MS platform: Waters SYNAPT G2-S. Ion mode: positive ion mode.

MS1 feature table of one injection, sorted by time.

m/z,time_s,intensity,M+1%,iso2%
790.645,729,4.0e2,-,-
718.562,729,3.5e2,-,-
664.463,729,3.5e2,-,-
690.528,729,3.2e2,-,-
675.523,730,5.6e2,-,-
809.564,730,5.5e2,72,-
775.618,730,4.6e2,-,-
696.578,730,4.4e2,-,-
829.681,730,4.3e2,-,-
783.597,730,4.3e2,-,-
734.538,730,4.2e2,-,-
776.621,730,4.1e2,-,-
863.649,730,3.4e2,-,-
788.632,731,5.7e2,-,-
796.728,731,5.3e2,-,-
675.512,731,5.1e2,-,-
832.683,731,4.7e2,-,-
860.719,731,3.7e2,-,-
752.071,732,8.9e2,54,-
895.710,732,4.5e2,-,-
778.640,732,4.3e2,-,-
577.449,732,3.4e2,-,-
762.570,732,3.2e2,-,-
923.745,733,4.6e2,-,-
787.682,733,3.6e2,-,-
739.574,733,3.2e2,-,-
817.675,734,6.3e2,-,-
670.561,734,5.5e2,-,-
577.519,734,3.8e2,-,-
801.646,734,3.7e2,-,-
846.701,735,5.6e2,32,-
621.361,735,4.9e2,-,-
682.504,735,4.4e2,-,-
837.779,735,3.3e2,-,-
691.491,736,1.3e3,39,-
577.335,736,4.7e2,-,-
615.581,736,3.2e2,-,-
533.310,737,6.7e2,-,-
808.735,737,6.2e2,-,-
908.705,737,4.6e2,-,-
846.753,737,3.6e2,-,-
570.457,737,3.3e2,-,-
304.300,738,8.3e2,-,-
831.675,738,8.1e2,-,-
843.698,738,5.0e2,-,-
539.388,738,4.2e2,-,-
877.720,738,3.7e2,-,-
539.350,738,3.6e2,-,-
919.725,738,3.4e2,-,-
820.734,738,3.3e2,-,-
824.773,739,7.0e2,-,-
897.731,739,6.0e2,-,-
489.286,739,5.9e2,-,-
803.645,739,5.6e2,-,-
770.559,739,5.6e2,-,-
842.707,739,3.8e2,-,-
668.620,739,3.8e2,-,-
903.740,739,3.7e2,-,-
898.767,739,3.7e2,-,-
539.381,740,1.2e3,22,-
871.714,740,9.7e2,-,-
523.412,740,6.3e2,-,-
827.633,740,5.4e2,-,-
550.343,740,5.3e2,-,-
778.572,740,3.7e2,-,-
441.297,741,1.0e3,29,-
742.621,741,3.9e2,-,-
727.542,741,3.7e2,-,-
762.570,741,3.2e2,-,-
859.711,742,7.6e2,-,-
826.632,742,5.0e2,-,-
667.451,742,4.1e2,-,-
787.617,742,3.6e2,55,-
621.453,742,3.4e2,-,-
787.674,742,3.4e2,-,-
796.739,744,1.0e3,52,-
457.272,744,1.0e3,-,-
516.426,744,9.3e2,31,-
281.052,744,7.5e2,-,-
815.646,744,7.2e2,-,-
776.535,744,6.8e2,55,-
858.702,744,6.6e2,-,-
832.683,744,6.2e2,-,-
876.798,744,6.1e2,-,-
815.707,744,5.2e2,-,-
577.441,744,5.1e2,-,-
782.605,744,5.0e2,-,-
862.783,744,4.9e2,-,-
830.672,744,4.9e2,-,-
469.329,744,4.6e2,-,-
811.752,744,4.4e2,-,-
814.594,744,4.2e2,-,-
870.700,744,4.1e2,-,-
830.729,744,3.8e2,-,-
744.545,744,3.6e2,-,-
488.394,744,3.5e2,-,-
853.727,744,3.5e2,-,-
483.220,744,3.3e2,-,-
799.679,744,3.3e2,-,-
583.404,744,3.2e2,-,-
536.165,745,3.1e3,-,-
815.656,745,7.5e2,-,-
871.703,745,5.5e2,-,-
395.167,745,4.9e2,-,-
829.712,745,3.9e2,-,-
855.688,745,3.8e2,-,-
759.600,745,3.3e2,-,-
794.732,745,3.2e2,-,-
517.333,746,4.6e2,-,-
512.378,746,3.7e2,-,-
240.232,747,5.3e2,-,-
842.680,747,4.4e2,-,-
815.717,747,4.0e2,-,-
788.579,747,3.4e2,-,-
813.596,747,3.3e2,-,-
845.688,748,6.2e2,-,-
677.475,748,3.6e2,-,-
857.705,749,7.3e2,25,-
694.549,749,4.8e2,-,-
1096.848,749,4.0e2,-,-
822.742,749,3.8e2,-,-
787.584,749,3.8e2,-,-
820.651,749,3.4e2,-,-
809.742,750,4.3e2,-,-
774.549,750,3.4e2,-,-
401.237,751,1.0e3,-,-
816.655,751,5.2e2,-,-
476.406,751,4.4e2,-,-
855.743,751,4.4e2,-,-
870.714,751,4.1e2,-,-
921.726,751,4.1e2,-,-
774.537,751,3.6e2,-,-
388.392,751,3.3e2,-,-
893.701,751,3.2e2,-,-
668.618,752,6.6e3,53,11
689.474,752,6.9e2,49,-
761.572,752,5.0e2,-,-
781.594,752,4.5e2,-,-
815.604,752,4.1e2,-,-
820.567,752,3.5e2,-,-
776.546,752,3.2e2,-,-
743.525,752,3.2e2,-,-
255.220,753,4.5e2,-,-
872.717,753,4.1e2,64,-
199.181,753,3.9e2,-,-
841.725,753,3.6e2,-,-
402.360,753,3.5e2,-,-
691.490,754,6.3e2,-,-
694.636,754,5.0e2,-,-
845.712,754,4.5e2,-,-
820.658,754,3.9e2,-,-
876.708,754,3.8e2,-,-
799.625,754,3.6e2,-,-
780.589,755,8.3e2,83,-
689.492,755,6.8e2,-,-
361.365,755,6.2e2,-,-
832.689,755,6.0e2,-,-
859.702,755,5.1e2,-,-
761.566,755,4.8e2,-,-
733.520,755,4.1e2,-,-
510.327,755,3.7e2,-,-
884.726,755,3.5e2,-,-
717.512,755,3.5e2,-,-
869.699,756,7.2e2,-,-
255.065,756,5.7e2,-,-
473.307,757,3.5e2,-,-
823.761,757,3.4e2,-,-
638.606,758,1.6e3,33,-
556.409,758,5.8e2,-,-
858.703,758,5.5e2,-,-
898.779,758,4.5e2,63,-
874.784,758,4.4e2,-,-
816.597,758,4.1e2,-,-
898.740,758,4.0e2,-,-
792.666,758,3.8e2,-,-
811.584,758,3.5e2,-,-
729.558,758,3.4e2,-,-
796.733,760,1.2e3,-,-
413.266,760,1.1e3,31,-
824.765,760,1.0e3,-,-
578.659,760,1.0e3,-,-
831.675,760,1.0e3,-,-
850.784,760,9.0e2,-,-
859.718,760,8.8e2,-,-
919.706,760,7.2e2,-,-
848.770,760,7.0e2,-,-
327.253,760,6.8e2,-,-
844.688,760,6.7e2,-,-
816.585,760,6.6e2,59,-
815.654,760,6.6e2,-,-
829.725,760,6.5e2,-,-
789.636,760,6.3e2,-,-
810.758,760,6.1e2,-,-
719.512,760,6.0e2,-,-
633.504,760,6.0e2,-,-
682.516,760,5.8e2,-,-
895.715,760,5.7e2,-,-
857.714,760,5.7e2,-,-
733.541,760,5.6e2,61,-
792.708,760,5.3e2,69,-
